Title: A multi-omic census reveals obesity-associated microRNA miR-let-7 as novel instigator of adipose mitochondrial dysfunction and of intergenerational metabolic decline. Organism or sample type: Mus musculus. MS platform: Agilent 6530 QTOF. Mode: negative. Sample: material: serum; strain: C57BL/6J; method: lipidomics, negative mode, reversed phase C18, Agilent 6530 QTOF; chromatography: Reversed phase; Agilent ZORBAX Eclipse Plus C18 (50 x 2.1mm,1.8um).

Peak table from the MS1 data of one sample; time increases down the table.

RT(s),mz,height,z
633,949.004,1.3e3,-
633,146.968,1.3e3,-
633,529.023,1.3e3,-
633,381.234,1.1e3,-
633,472.011,1.1e3,-
634,155.005,2.8e3,-
634,469.208,1.4e3,-
634,859.010,1.1e3,-
634,421.155,1.7e3,-
634,423.131,1.5e3,-
634,367.002,1.2e3,-
635,299.147,1.6e3,-
635,274.965,1.1e3,-
636,449.008,2.1e3,-
636,182.988,1.2e3,-
636,531.002,1.8e3,-
636,221.000,1.6e3,-
637,225.020,2.0e3,-
637,454.122,1.2e3,-
637,401.131,1.2e3,-
638,203.030,1.8e3,-
638,337.225,1.5e3,-
638,375.180,1.3e3,-
638,181.068,1.3e3,-
638,156.030,1.1e3,-
639,156.027,1.2e3,-
639,274.962,1.2e3,-
639,146.974,1.1e3,-
639,297.084,1.9e3,-
639,489.290,1.3e3,-
640,159.076,2.1e3,-
640,307.028,1.7e3,-
640,423.139,1.6e3,-
640,982.995,1.5e3,-
640,269.243,1.2e3,-
640,822.789,1.1e3,-
640,865.017,1.1e3,-
641,920.866,2.3e3,1
641,297.081,1.7e3,-
641,523.006,1.6e3,-
641,238.998,1.3e3,-
641,961.039,1.3e3,-
641,374.994,3.0e3,-
641,359.000,1.9e3,-
641,687.006,1.6e3,-
642,581.025,1.4e3,-
642,337.231,1.4e3,-
643,447.027,2.4e3,-
643,253.030,1.9e3,-
643,220.997,1.7e3,-
643,101.018,1.6e3,-
643,337.226,1.3e3,-
643,379.089,1.2e3,-
644,288.013,2.1e3,1
644,146.972,1.4e3,-
644,130.945,1.3e3,-
644,234.975,1.4e3,-
644,403.121,1.4e3,-
644,197.963,1.3e3,-
644,454.117,1.2e3,-
645,179.056,1.6e3,-
645,522.999,1.6e3,-
645,319.228,1.3e3,-
645,181.070,1.3e3,-
645,189.086,1.1e3,-
645,726.977,1.1e3,-
645,635.022,1.1e3,-
646,101.001,2.2e3,-
646,221.001,1.6e3,-
646,197.049,3.0e3,-
646,382.132,1.2e3,-
646,663.021,1.1e3,-
647,482.150,1.7e3,-
647,397.225,1.2e3,-
647,160.057,1.1e3,-
647,159.077,2.2e3,-
647,440.999,2.0e3,-
648,240.097,1.9e3,-
648,375.177,1.6e3,-
648,159.111,1.5e3,-
648,469.279,1.1e3,-
648,286.188,1.1e3,-
648,531.004,2.1e3,-
648,956.979,1.9e3,-
648,604.995,1.4e3,-
648,383.013,1.2e3,-
648,128.034,1.2e3,-
649,301.008,1.5e3,-
649,469.273,1.1e3,-
650,504.998,2.2e3,-
650,139.008,1.2e3,-
650,613.005,2.4e3,-
650,307.026,1.8e3,-
650,934.882,1.2e3,-
650,725.005,1.1e3,-
651,179.059,1.3e3,-
651,611.013,1.1e3,-
652,417.036,2.2e3,-
652,358.997,2.0e3,-
652,337.231,1.6e3,-
652,239.000,1.4e3,-
653,203.027,1.8e3,-
653,179.058,1.6e3,-
653,234.976,1.3e3,-
653,520.968,2.3e3,-
654,401.137,1.3e3,-
654,261.134,1.1e3,-
654,422.131,3.2e3,-
654,440.996,1.9e3,-
654,202.035,1.7e3,-
654,472.005,1.4e3,-
654,195.084,1.2e3,-
655,321.001,3.1e3,-
655,269.091,2.7e3,-
655,449.002,2.4e3,-
655,101.017,1.6e3,-
655,469.209,1.6e3,-
655,181.071,1.5e3,-
655,134.046,1.4e3,-
655,915.008,1.3e3,-
655,139.004,1.2e3,-
655,303.000,1.3e3,-
656,611.023,1.3e3,-
656,203.102,1.2e3,-
656,622.004,1.1e3,-
656,156.030,1.1e3,-
657,160.060,1.2e3,-
657,219.007,1.4e3,-
658,288.010,2.3e3,-
658,389.029,1.8e3,-
658,181.066,1.4e3,-
658,469.280,1.3e3,-
658,745.001,1.2e3,-
658,269.247,1.1e3,-
658,396.982,1.3e3,-
658,504.131,1.1e3,-
659,421.157,2.3e3,-
659,113.070,2.2e3,-
659,489.285,1.3e3,-
659,159.076,2.4e3,-
659,397.226,1.3e3,-
659,529.018,1.2e3,-
659,195.087,1.1e3,-
660,447.025,2.7e3,-
660,390.003,1.7e3,-
660,469.201,1.5e3,-
660,227.203,1.1e3,-
660,299.143,1.6e3,-
660,766.982,1.6e3,-
660,274.963,1.3e3,-
660,161.044,1.3e3,-
661,220.999,1.9e3,-
661,240.979,1.7e3,-
661,423.133,1.7e3,-
661,375.178,1.3e3,-
661,663.028,1.2e3,-
661,171.097,1.2e3,-
661,704.007,1.1e3,-
661,859.009,1.2e3,-
662,240.099,1.6e3,-
662,974.927,1.3e3,-
662,102.932,1.1e3,-
662,629.017,1.1e3,-
663,198.976,1.9e3,-
663,297.083,1.9e3,-
663,182.989,1.1e3,-
663,288.015,2.4e3,-
664,155.027,1.7e3,-
664,948.999,1.7e3,-
664,422.135,2.4e3,-
664,307.997,1.4e3,-
664,635.029,1.2e3,-
664,102.937,1.1e3,-
665,449.005,2.0e3,-
665,731.012,2.0e3,-
665,469.206,1.4e3,-
665,465.014,1.4e3,-
665,711.017,1.2e3,-
665,379.089,1.2e3,-
665,307.029,2.1e3,-
665,339.201,1.1e3,-
666,100.998,2.2e3,-
666,423.138,1.8e3,-
666,581.035,1.7e3,-
666,240.981,1.3e3,-
666,159.076,2.4e3,-
666,695.007,2.2e3,-
666,961.037,1.6e3,-
666,212.099,1.3e3,-
667,299.142,1.6e3,-
667,301.008,1.5e3,-
667,792.863,1.3e3,-
667,396.985,1.1e3,-
667,283.031,3.3e3,-
667,155.006,2.8e3,-
667,375.179,1.7e3,-
667,225.020,1.7e3,-
667,170.008,1.1e3,-
668,805.988,3.1e3,-
668,288.028,2.1e3,-
668,983.005,2.0e3,-
668,529.021,1.6e3,-
668,489.290,1.4e3,-
668,219.009,1.3e3,-
668,1062.007,1.2e3,-
668,1037.012,1.5e3,-
669,441.254,1.6e3,-
669,611.010,1.2e3,-
669,306.220,1.1e3,-
669,309.174,3.3e3,1
669,339.198,1.8e3,-
669,629.015,1.3e3,-
669,1053.887,1.1e3,-
669,732.991,1.1e3,-
670,179.057,1.9e3,-
670,382.132,1.4e3,-
670,948.994,1.3e3,-
670,383.010,1.3e3,-
670,415.306,1.2e3,-
670,554.012,1.1e3,-
670,284.267,2.0e3,-
670,378.096,1.4e3,-
670,234.977,1.1e3,-
671,421.156,2.7e3,-
671,580.394,2.2e3,-
671,389.028,2.1e3,-
671,269.243,1.9e3,-
671,389.290,1.9e3,-
671,227.201,1.6e3,-
671,297.149,1.3e3,-
671,299.192,1.1e3,-
671,337.231,2.6e3,-
671,499.035,2.0e3,-
671,241.216,1.7e3,-
671,271.087,1.4e3,-
671,469.286,1.3e3,-
671,171.098,1.3e3,-
671,949.012,1.3e3,-
671,195.085,1.2e3,-
671,139.004,1.1e3,-
672,363.249,1.9e3,-
672,469.203,1.6e3,-
672,299.144,1.6e3,-
672,848.984,1.3e3,-
672,306.218,1.1e3,-
672,376.101,3.1e3,-
672,471.029,1.8e3,-
672,367.357,1.7e3,-
672,212.096,1.5e3,-
672,419.234,1.2e3,-
672,826.998,1.2e3,-
673,256.236,3.2e3,-
673,225.023,1.8e3,-
673,373.201,1.4e3,-
673,827.009,1.2e3,-
673,101.002,2.0e3,-
673,529.013,1.6e3,-
673,181.068,1.2e3,-
673,469.277,1.2e3,-
673,663.017,1.1e3,-
673,711.009,1.1e3,-
674,155.001,3.2e3,-
674,447.029,2.4e3,-
674,294.180,1.5e3,-
674,422.995,1.2e3,-
674,203.033,1.7e3,-
674,687.004,1.4e3,-
674,489.283,1.4e3,-
675,325.183,2.4e3,-
675,403.120,1.7e3,-
675,321.210,1.2e3,-
675,353.204,2.6e3,-
675,159.076,2.5e3,-
675,340.122,1.5e3,-
675,378.101,1.5e3,-
675,359.185,1.3e3,-
676,341.111,2.2e3,-
676,449.003,2.0e3,-
676,365.264,1.3e3,-
676,274.963,1.3e3,-
676,297.145,1.2e3,-
676,383.173,2.3e3,-
676,130.945,1.3e3,-
676,195.082,1.2e3,-
677,531.467,1.8e3,-
677,423.133,1.6e3,-
677,581.023,1.2e3,-
677,254.219,1.2e3,-
677,128.036,1.1e3,-
677,253.032,2.2e3,-
677,948.998,1.3e3,-
677,403.122,1.3e3,-
677,554.005,1.2e3,-
677,547.017,1.1e3,-
678,203.029,2.0e3,-
678,155.030,1.7e3,-
678,397.227,1.6e3,-
678,529.017,1.5e3,-
678,865.012,1.2e3,-
678,629.019,1.1e3,-
678,311.169,2.9e3,-
678,282.251,2.7e3,-
678,202.033,1.2e3,-
678,958.967,1.1e3,-
679,352.212,1.7e3,-
679,487.304,1.7e3,-
679,961.041,1.4e3,-
679,635.032,1.4e3,-
679,181.070,1.3e3,-
679,138.021,1.3e3,-
679,239.001,1.2e3,-
679,611.007,1.2e3,-
679,581.393,1.2e3,-
679,401.132,1.2e3,-
680,319.230,2.5e3,-
680,288.011,2.5e3,-
680,379.085,1.1e3,-
680,602.976,2.1e3,-
680,169.063,1.2e3,-
681,949.008,1.2e3,1
681,373.197,1.2e3,-
681,238.996,1.2e3,-
681,306.219,1.1e3,-
681,478.989,1.7e3,-
681,611.018,1.2e3,-
682,198.978,1.5e3,-
682,472.007,1.5e3,-
682,745.014,1.3e3,-
682,261.136,1.3e3,-
682,827.002,1.2e3,-
682,347.146,1.2e3,-
682,113.071,2.3e3,-
682,174.002,1.7e3,-
682,101.019,1.6e3,-
682,340.126,1.2e3,-
683,100.995,1.7e3,-
683,553.026,1.4e3,-
683,469.286,1.2e3,-
683,142.115,1.2e3,-
683,161.044,1.1e3,-
683,212.099,1.1e3,-
684,225.024,2.2e3,-
684,1079.990,1.3e3,-
684,551.218,1.3e3,-
684,514.323,1.1e3,-
684,449.003,1.7e3,-
684,181.068,1.1e3,-
684,732.993,1.1e3,-
685,221.002,1.6e3,-
685,948.983,1.4e3,-
685,156.028,1.1e3,-
686,469.200,1.7e3,-
686,271.084,1.2e3,-
686,499.038,1.8e3,-
686,240.978,1.7e3,-
686,225.996,1.4e3,-
686,401.136,1.3e3,-
686,483.137,1.1e3,-
687,447.023,2.7e3,-
687,179.058,1.8e3,-
687,684.979,1.8e3,-
687,581.036,1.7e3,-
687,777.009,1.6e3,-
687,611.020,1.3e3,-
688,307.029,2.1e3,-
689,181.070,1.3e3,-
689,139.007,1.3e3,-
689,212.095,1.2e3,-
689,499.032,1.7e3,-
689,307.997,1.4e3,-
689,865.022,1.3e3,-
689,234.976,1.1e3,-
690,303.000,1.1e3,-
691,529.012,1.4e3,-
691,663.028,1.4e3,-
691,636.013,1.1e3,-
691,220.998,1.8e3,-
691,472.003,1.7e3,-
691,373.202,1.4e3,-
691,340.124,1.4e3,-
691,219.012,1.2e3,-
692,307.026,2.1e3,-
692,523.001,1.7e3,-
692,239.000,1.6e3,-
692,100.998,2.3e3,-
692,337.229,1.7e3,-
692,381.229,1.6e3,-
692,219.007,1.4e3,-
692,693.010,1.2e3,-
693,422.130,3.1e3,-
693,440.993,1.6e3,-
693,403.121,1.3e3,-
693,745.009,1.3e3,-
694,198.975,2.3e3,-
694,134.047,2.0e3,-
694,397.225,1.3e3,-
694,363.250,1.2e3,-
694,365.263,1.1e3,-
694,776.614,1.2e3,-
694,261.136,1.1e3,-
